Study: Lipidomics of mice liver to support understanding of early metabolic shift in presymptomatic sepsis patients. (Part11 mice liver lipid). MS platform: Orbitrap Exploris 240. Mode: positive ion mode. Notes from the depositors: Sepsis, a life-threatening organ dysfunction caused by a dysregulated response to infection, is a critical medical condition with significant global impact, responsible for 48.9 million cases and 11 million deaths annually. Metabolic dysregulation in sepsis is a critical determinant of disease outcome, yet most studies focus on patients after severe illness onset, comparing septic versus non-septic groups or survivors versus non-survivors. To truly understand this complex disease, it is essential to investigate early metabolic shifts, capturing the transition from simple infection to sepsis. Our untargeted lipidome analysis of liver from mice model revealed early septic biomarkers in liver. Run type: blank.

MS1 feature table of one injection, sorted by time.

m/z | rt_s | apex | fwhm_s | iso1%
636.980 | 939 | 5.7e4 | 20 | -
559.424 | 939 | 5.4e4 | 16 | -
1043.273 | 939 | 5.1e4 | 25 | -
834.616 | 939 | 4.9e4 | 3 | -
894.999 | 939 | 6.7e4 | 38 | -
691.505 | 939 | 5.6e4 | 12 | -
404.839 | 939 | 5.4e4 | 27 | -
784.575 | 939 | 5.3e4 | 5 | -
741.547 | 940 | 5.9e4 | 9 | -
694.707 | 940 | 5.6e4 | 6 | -
711.522 | 940 | 5.1e4 | 7 | -
1008.729 | 940 | 5.1e4 | 6 | -
665.460 | 940 | 4.9e4 | 13 | -
763.068 | 940 | 4.8e4 | 9 | -
1101.814 | 940 | 4.5e4 | 13 | -
858.451 | 940 | 6.4e4 | 4 | -
785.575 | 940 | 6.1e4 | 7 | -
740.883 | 940 | 4.7e4 | 12 | -
631.895 | 941 | 5.3e4 | 5 | -
832.608 | 941 | 5.2e4 | 7 | -
779.577 | 942 | 7.5e4 | 53 | -
815.598 | 942 | 5.1e4 | 11 | -
663.166 | 942 | 4.7e4 | 3 | -
761.606 | 942 | 9.6e4 | 7 | 55
782.723 | 942 | 7.6e4 | 14 | -
775.066 | 942 | 5.2e4 | 11 | -
673.494 | 942 | 5.1e4 | 9 | -
745.628 | 943 | 1.4e5 | 7 | 72
796.741 | 943 | 1.1e5 | 12 | 61
891.664 | 943 | 6.4e4 | 18 | -
953.774 | 943 | 6.2e4 | 3 | -
818.594 | 943 | 6.2e4 | 16 | -
775.689 | 943 | 4.5e4 | 6 | -
856.638 | 944 | 7.4e4 | 16 | -
753.554 | 944 | 7.1e4 | 9 | -
792.576 | 944 | 5.5e4 | 5 | -
766.693 | 944 | 6.7e4 | 12 | -
770.564 | 944 | 5.0e4 | 7 | -
878.647 | 945 | 5.4e4 | 5 | -
357.147 | 945 | 5.0e4 | 33 | -
777.235 | 946 | 6.0e4 | 26 | -
726.533 | 946 | 4.9e4 | 3 | -
801.587 | 946 | 6.5e4 | 18 | -
847.618 | 946 | 5.8e4 | 15 | -
550.843 | 946 | 4.6e4 | 8 | -
871.740 | 947 | 1.1e5 | 8 | 43
870.739 | 947 | 7.9e4 | 15 | -
866.780 | 947 | 6.4e4 | 7 | -
867.783 | 947 | 5.9e4 | 5 | -
875.696 | 948 | 6.5e4 | 11 | -
793.711 | 948 | 6.5e4 | 7 | -
477.301 | 948 | 6.0e4 | 16 | -
914.678 | 948 | 5.8e4 | 11 | -
710.519 | 948 | 6.6e4 | 4 | -
1072.295 | 948 | 5.9e4 | 11 | -
238.099 | 948 | 4.6e4 | 36 | -
469.296 | 949 | 5.0e4 | 11 | -
898.667 | 949 | 4.9e4 | 5 | -
792.707 | 950 | 9.8e4 | 13 | -
1143.370 | 950 | 8.8e4 | 4 | 101
1014.252 | 950 | 8.4e4 | 22 | -
1142.369 | 950 | 6.3e4 | 4 | -
922.844 | 950 | 5.4e4 | 5 | -
601.374 | 950 | 4.7e4 | 9 | -
1332.418 | 950 | 1.1e5 | 3 | 121
1318.381 | 950 | 8.9e4 | 3 | 99
875.987 | 950 | 6.5e4 | 7 | -
797.663 | 950 | 6.1e4 | 7 | -
607.960 | 950 | 5.8e4 | 8 | -
390.401 | 951 | 7.9e4 | 165 | -
661.495 | 951 | 5.8e4 | 26 | -
677.549 | 951 | 4.7e4 | 7 | -
744.453 | 952 | 1.2e5 | 86 | -
752.750 | 952 | 8.6e4 | 3 | -
985.729 | 952 | 6.9e4 | 36 | -
587.868 | 952 | 6.4e4 | 17 | -
757.556 | 952 | 6.2e4 | 16 | -
927.689 | 952 | 5.8e4 | 5 | -
529.414 | 952 | 5.5e4 | 35 | -
743.547 | 952 | 8.7e4 | 11 | -
788.579 | 952 | 8.0e4 | 6 | -
573.360 | 952 | 7.1e4 | 5 | -
601.471 | 952 | 7.0e4 | 13 | -
884.756 | 952 | 6.8e4 | 8 | -
491.309 | 952 | 6.8e4 | 51 | 71
540.447 | 953 | 1.7e5 | 458 | 33
784.722 | 953 | 1.4e5 | 8 | -
778.583 | 953 | 1.3e5 | 6 | -
794.582 | 953 | 1.1e5 | 6 | -
603.454 | 953 | 1.1e5 | 3 | -
803.589 | 953 | 9.2e4 | 24 | -
825.605 | 953 | 9.0e4 | 7 | -
663.166 | 953 | 9.0e4 | 4 | -
774.732 | 953 | 8.6e4 | 10 | -
708.723 | 953 | 8.4e4 | 8 | -
869.649 | 953 | 7.3e4 | 7 | -
759.647 | 953 | 6.7e4 | 6 | -
730.705 | 953 | 6.6e4 | 6 | -
578.437 | 953 | 6.4e4 | 40 | -
818.723 | 953 | 6.0e4 | 7 | -
841.613 | 953 | 5.9e4 | 4 | -
464.431 | 953 | 5.3e4 | 6 | -
701.192 | 954 | 1.6e5 | 13 | -
754.693 | 954 | 1.5e5 | 10 | 66
1388.175 | 954 | 1.5e5 | 8 | 112
770.707 | 954 | 1.5e5 | 12 | -
543.340 | 954 | 1.5e5 | 7 | -
749.548 | 954 | 1.4e5 | 13 | -
896.770 | 954 | 1.2e5 | 5 | 54
492.884 | 954 | 1.1e5 | 185 | -
776.574 | 954 | 1.1e5 | 8 | -
719.531 | 954 | 1.0e5 | 7 | -
624.138 | 954 | 9.3e4 | 6 | -
978.761 | 954 | 7.7e4 | 15 | -
371.163 | 954 | 7.1e4 | 58 | -
965.714 | 954 | 7.0e4 | 11 | -
823.679 | 954 | 6.7e4 | 7 | -
953.040 | 954 | 6.3e4 | 8 | -
227.450 | 954 | 6.2e4 | 8 | -
560.871 | 954 | 5.8e4 | 54 | -
732.447 | 954 | 5.6e4 | 16 | -
371.227 | 954 | 5.2e4 | 5 | -
488.873 | 954 | 4.9e4 | 26 | -
732.546 | 954 | 1.6e5 | 7 | -
587.366 | 954 | 1.1e5 | 9 | -
483.409 | 954 | 1.1e5 | 18 | -
672.411 | 954 | 1.0e5 | 454 | -
817.942 | 954 | 1.0e5 | 37 | -
346.009 | 954 | 9.1e4 | 111 | -
565.855 | 954 | 8.8e4 | 21 | -
757.888 | 954 | 7.6e4 | 7 | -
535.335 | 954 | 7.5e4 | 8 | -
513.322 | 954 | 7.4e4 | 47 | -
615.488 | 954 | 7.2e4 | 34 | -
889.712 | 954 | 7.0e4 | 10 | -
403.353 | 954 | 6.9e4 | 67 | -
565.567 | 954 | 6.4e4 | 5 | -
425.365 | 954 | 6.3e4 | 71 | -
542.390 | 954 | 5.6e4 | 5 | -
848.627 | 954 | 5.5e4 | 16 | -
779.247 | 955 | 1.1e5 | 15 | -
840.624 | 955 | 9.2e4 | 14 | -
766.563 | 955 | 8.9e4 | 5 | -
830.608 | 955 | 8.4e4 | 9 | -
914.348 | 955 | 8.4e4 | 10 | -
631.393 | 955 | 8.4e4 | 36 | -
776.473 | 955 | 8.3e4 | 23 | -
1042.768 | 955 | 8.3e4 | 32 | -
1014.252 | 955 | 7.1e4 | 4 | -
232.897 | 955 | 5.8e4 | 35 | -
811.757 | 955 | 5.6e4 | 7 | -
573.440 | 955 | 4.6e4 | 10 | -
782.082 | 956 | 1.8e5 | 6 | -
780.708 | 956 | 1.4e5 | 7 | -
751.555 | 956 | 1.2e5 | 10 | -
327.201 | 956 | 9.6e4 | 86 | -
835.614 | 956 | 8.8e4 | 10 | -
482.856 | 956 | 8.7e4 | 47 | -
856.306 | 956 | 8.6e4 | 13 | -
785.723 | 956 | 8.5e4 | 5 | -
704.780 | 956 | 7.6e4 | 13 | -
550.843 | 956 | 5.8e4 | 25 | -
953.582 | 956 | 5.8e4 | 16 | -
279.159 | 956 | 5.6e4 | 4 | -
557.446 | 956 | 5.6e4 | 25 | -
817.609 | 956 | 1.7e5 | 3 | -
1035.680 | 956 | 9.5e4 | 14 | -
893.545 | 956 | 9.5e4 | 17 | -
741.545 | 956 | 8.9e4 | 5 | -
731.662 | 956 | 8.1e4 | 10 | -
298.347 | 956 | 6.2e4 | 4 | -
226.180 | 956 | 6.0e4 | 12 | -
856.632 | 956 | 5.8e4 | 5 | -
760.695 | 956 | 5.1e4 | 6 | -
710.519 | 957 | 8.8e4 | 15 | -
837.291 | 957 | 8.7e4 | 12 | -
745.682 | 957 | 8.4e4 | 8 | -
717.440 | 957 | 7.8e4 | 43 | -
585.444 | 957 | 7.0e4 | 16 | -
672.491 | 957 | 6.1e4 | 20 | -
725.868 | 957 | 5.5e4 | 8 | -
764.572 | 958 | 1.5e5 | 8 | 66
798.593 | 958 | 1.4e5 | 5 | -
721.205 | 958 | 1.3e5 | 7 | -
661.495 | 958 | 1.0e5 | 10 | -
1043.774 | 958 | 9.9e4 | 4 | -
910.662 | 958 | 8.9e4 | 18 | -
554.427 | 958 | 6.7e4 | 73 | -
363.311 | 958 | 6.3e4 | 13 | -
372.184 | 958 | 6.2e4 | 10 | -
534.283 | 958 | 5.7e4 | 5 | -
610.624 | 958 | 5.4e4 | 24 | -
811.680 | 958 | 5.2e4 | 7 | -
789.575 | 958 | 1.4e5 | 10 | -
735.536 | 958 | 1.2e5 | 7 | -
796.584 | 958 | 1.1e5 | 7 | -
818.275 | 958 | 9.6e4 | 8 | -
898.770 | 959 | 1.4e5 | 10 | -
806.723 | 959 | 9.8e4 | 10 | -
818.594 | 959 | 8.6e4 | 7 | -
767.563 | 959 | 7.3e4 | 14 | -
1130.335 | 959 | 6.4e4 | 5 | -
800.589 | 959 | 6.4e4 | 4 | -
387.215 | 959 | 6.2e4 | 22 | -
295.957 | 959 | 7.9e4 | 38 | -
954.835 | 959 | 7.3e4 | 7 | -
789.411 | 959 | 6.7e4 | 7 | -
551.345 | 959 | 6.4e4 | 9 | 82
836.768 | 959 | 5.7e4 | 11 | -
672.526 | 959 | 5.4e4 | 22 | -
556.442 | 960 | 1.8e5 | 457 | -
301.142 | 960 | 1.0e5 | 23 | -
761.466 | 960 | 8.3e4 | 81 | -
869.647 | 960 | 7.6e4 | 7 | -
914.678 | 960 | 5.8e4 | 7 | -
894.661 | 960 | 5.5e4 | 7 | 106
1217.390 | 961 | 1.0e5 | 4 | 74
875.985 | 961 | 7.5e4 | 11 | -
239.008 | 961 | 7.5e4 | 21 | -
536.166 | 961 | 6.9e4 | 21 | -
584.438 | 961 | 6.7e4 | 24 | -
477.301 | 961 | 6.6e4 | 17 | -
579.362 | 961 | 6.3e4 | 5 | -
757.556 | 961 | 6.2e4 | 8 | -
291.253 | 961 | 5.7e4 | 17 | -
903.726 | 961 | 1.4e5 | 7 | 46
919.699 | 961 | 7.4e4 | 9 | -
804.087 | 961 | 6.2e4 | 8 | -
1024.620 | 961 | 5.9e4 | 15 | -
408.919 | 961 | 5.9e4 | 22 | -
499.816 | 961 | 5.9e4 | 7 | -
762.893 | 961 | 5.5e4 | 5 | -
855.971 | 961 | 5.1e4 | 15 | -
590.551 | 961 | 5.1e4 | 19 | -
898.668 | 961 | 5.0e4 | 7 | -
920.557 | 961 | 4.6e4 | 3 | -
1392.401 | 962 | 8.6e4 | 3 | 106
1406.434 | 962 | 8.0e4 | 3 | 139
833.607 | 962 | 7.0e4 | 13 | -
305.303 | 962 | 5.0e4 | 17 | -
832.739 | 962 | 5.0e4 | 3 | -
782.581 | 963 | 8.2e4 | 31 | -
1072.294 | 963 | 5.9e4 | 19 | -
797.584 | 963 | 5.1e4 | 7 | -
824.770 | 963 | 1.8e5 | 9 | 76
789.636 | 963 | 1.3e5 | 8 | 43
773.658 | 963 | 1.3e5 | 3 | 77
553.408 | 963 | 7.1e4 | 22 | -
933.695 | 963 | 6.7e4 | 18 | -
834.616 | 963 | 6.4e4 | 6 | -
464.431 | 963 | 4.6e4 | 3 | -
222.112 | 964 | 4.9e4 | 8 | -
705.521 | 964 | 4.8e4 | 8 | -
991.734 | 965 | 5.4e4 | 7 | -
822.748 | 965 | 4.9e4 | 8 | -
899.772 | 965 | 1.1e5 | 12 | -
799.678 | 965 | 9.7e4 | 9 | 58
837.292 | 965 | 6.7e4 | 5 | -
755.552 | 965 | 6.6e4 | 12 | -
950.874 | 965 | 4.7e4 | 4 | -
894.810 | 966 | 8.2e4 | 7 | -
701.409 | 966 | 7.1e4 | 20 | -
815.651 | 966 | 6.5e4 | 5 | -
743.546 | 966 | 6.3e4 | 5 | -
287.200 | 966 | 5.4e4 | 7 | -
329.005 | 966 | 5.1e4 | 15 | -
794.723 | 967 | 1.6e5 | 10 | 57
267.003 | 967 | 8.8e4 | 101 | -
850.784 | 967 | 7.3e4 | 15 | -
956.707 | 967 | 5.9e4 | 15 | -
850.623 | 967 | 4.9e4 | 3 | -
691.506 | 967 | 6.1e4 | 20 | -
728.535 | 967 | 5.3e4 | 11 | -
867.685 | 967 | 5.1e4 | 7 | -
529.414 | 967 | 4.8e4 | 11 | -
851.709 | 968 | 8.0e4 | 11 | -
779.578 | 968 | 6.9e4 | 7 | -
696.847 | 968 | 5.2e4 | 4 | -
436.400 | 968 | 5.0e4 | 8 | -
1062.781 | 968 | 4.7e4 | 12 | -
914.679 | 969 | 5.8e4 | 11 | -
821.604 | 969 | 5.5e4 | 6 | -
459.362 | 969 | 4.9e4 | 7 | -
898.665 | 969 | 4.6e4 | 5 | -
825.694 | 969 | 1.2e5 | 9 | 64
928.832 | 969 | 1.0e5 | 5 | 51
876.800 | 969 | 9.8e4 | 9 | 66
1014.252 | 969 | 7.1e4 | 10 | -
978.762 | 969 | 6.2e4 | 13 | -
719.536 | 969 | 5.8e4 | 14 | -
236.168 | 969 | 5.1e4 | 20 | -
940.830 | 969 | 5.1e4 | 3 | -
820.738 | 970 | 1.9e5 | 9 | 57
877.725 | 970 | 1.4e5 | 7 | 66
846.754 | 970 | 1.3e5 | 10 | 56
954.847 | 970 | 1.2e5 | 5 | 57
919.715 | 970 | 1.1e5 | 6 | 77
893.702 | 970 | 1.0e5 | 7 | -
856.304 | 970 | 8.3e4 | 7 | -
695.523 | 970 | 7.4e4 | 7 | -
643.819 | 970 | 7.3e4 | 5 | -
841.668 | 970 | 7.2e4 | 7 | -
804.656 | 970 | 5.8e4 | 7 | -
902.816 | 970 | 4.8e4 | 13 | -
903.741 | 971 | 1.6e5 | 5 | 73
818.274 | 971 | 6.1e4 | 11 | -
566.889 | 971 | 5.3e4 | 7 | -
861.633 | 971 | 4.7e4 | 4 | -
803.652 | 972 | 1.2e5 | 8 | -
736.753 | 972 | 7.6e4 | 9 | -
786.577 | 972 | 6.6e4 | 9 | -
251.047 | 972 | 5.6e4 | 18 | -
673.494 | 972 | 5.1e4 | 6 | -
665.460 | 972 | 4.7e4 | 7 | -
499.816 | 972 | 4.6e4 | 5 | -
787.677 | 973 | 2.1e5 | 9 | 75
1424.390 | 973 | 1.8e5 | 3 | 138
809.742 | 973 | 1.1e5 | 7 | -
1481.453 | 973 | 7.0e4 | 3 | 111
587.868 | 973 | 5.8e4 | 12 | -
603.453 | 973 | 5.5e4 | 10 | -
675.507 | 973 | 5.1e4 | 15 | -
734.531 | 973 | 6.9e4 | 16 | -
814.698 | 973 | 6.8e4 | 9 | -
372.244 | 974 | 9.6e4 | 28 | -
829.668 | 974 | 6.6e4 | 6 | -
876.639 | 974 | 5.8e4 | 9 | -
1101.313 | 975 | 8.9e4 | 7 | 70
753.559 | 975 | 8.8e4 | 11 | -
836.621 | 975 | 6.3e4 | 16 | -
809.593 | 975 | 5.1e4 | 9 | -
808.739 | 975 | 1.4e5 | 10 | -
813.694 | 975 | 1.1e5 | 8 | -
864.800 | 975 | 7.5e4 | 9 | 77
670.242 | 975 | 5.1e4 | 19 | -
839.709 | 976 | 7.4e4 | 5 | -
927.805 | 977 | 6.7e4 | 5 | -
788.578 | 977 | 6.3e4 | 18 | -
702.015 | 977 | 6.6e4 | 7 | -
931.757 | 978 | 7.9e4 | 6 | 60
947.732 | 978 | 5.7e4 | 4 | -
890.817 | 979 | 6.2e4 | 7 | -
643.820 | 979 | 5.5e4 | 4 | -
774.565 | 979 | 1.7e5 | 8 | -
499.314 | 979 | 9.6e4 | 26 | -
340.931 | 979 | 5.8e4 | 15 | -
760.463 | 980 | 2.1e5 | 435 | -
694.521 | 980 | 1.7e5 | 11 | -
426.343 | 980 | 1.6e5 | 456 | -
739.887 | 980 | 1.6e5 | 7 | 119
897.667 | 980 | 1.5e5 | 8 | -
716.522 | 980 | 1.4e5 | 5 | -
964.711 | 980 | 1.4e5 | 7 | -
762.560 | 980 | 1.4e5 | 14 | -
791.587 | 980 | 1.3e5 | 12 | -
607.458 | 980 | 1.2e5 | 7 | -
728.534 | 980 | 1.2e5 | 3 | -
760.226 | 980 | 1.1e5 | 3 | -
820.499 | 980 | 9.7e4 | 11 | -
849.519 | 980 | 9.2e4 | 298 | -
656.494 | 980 | 7.1e4 | 18 | -
380.337 | 980 | 6.4e4 | 27 | -
600.468 | 981 | 1.9e5 | 31 | -
759.568 | 981 | 1.9e5 | 8 | -
899.876 | 981 | 1.8e5 | 4 | 75
558.422 | 981 | 1.7e5 | 435 | -
396.332 | 981 | 1.6e5 | 51 | -
892.712 | 981 | 1.5e5 | 3 | -
718.529 | 981 | 1.5e5 | 7 | -
798.261 | 981 | 1.5e5 | 7 | -
743.548 | 981 | 1.2e5 | 8 | -
602.448 | 981 | 1.2e5 | 105 | -
1043.772 | 981 | 1.2e5 | 3 | -
749.548 | 981 | 1.1e5 | 7 | -
875.651 | 981 | 1.1e5 | 14 | 98
642.479 | 981 | 9.7e4 | 13 | -
876.531 | 981 | 9.5e4 | 7 | -
980.594 | 981 | 9.0e4 | 51 | -
952.578 | 981 | 9.0e4 | 22 | -
696.846 | 981 | 7.2e4 | 18 | -
573.359 | 981 | 6.3e4 | 25 | -
902.741 | 981 | 1.9e5 | 4 | -
817.608 | 981 | 1.9e5 | 6 | -
752.560 | 981 | 1.8e5 | 7 | 121
864.523 | 981 | 1.6e5 | 5 | -
470.369 | 981 | 1.6e5 | 458 | -
656.401 | 981 | 1.4e5 | 5 | -
520.332 | 981 | 1.3e5 | 6 | -
617.466 | 981 | 1.3e5 | 7 | -
549.416 | 981 | 1.3e5 | 11 | -
701.192 | 981 | 1.3e5 | 6 | -
644.495 | 981 | 1.2e5 | 107 | -
919.730 | 981 | 1.2e5 | 4 | -
554.427 | 981 | 1.1e5 | 4 | -
805.493 | 981 | 1.1e5 | 16 | -
681.845 | 981 | 1.1e5 | 12 | -
543.842 | 981 | 1.1e5 | 5 | -
955.706 | 981 | 1.1e5 | 10 | -
510.400 | 981 | 8.7e4 | 11 | -
212.143 | 981 | 8.6e4 | 13 | -
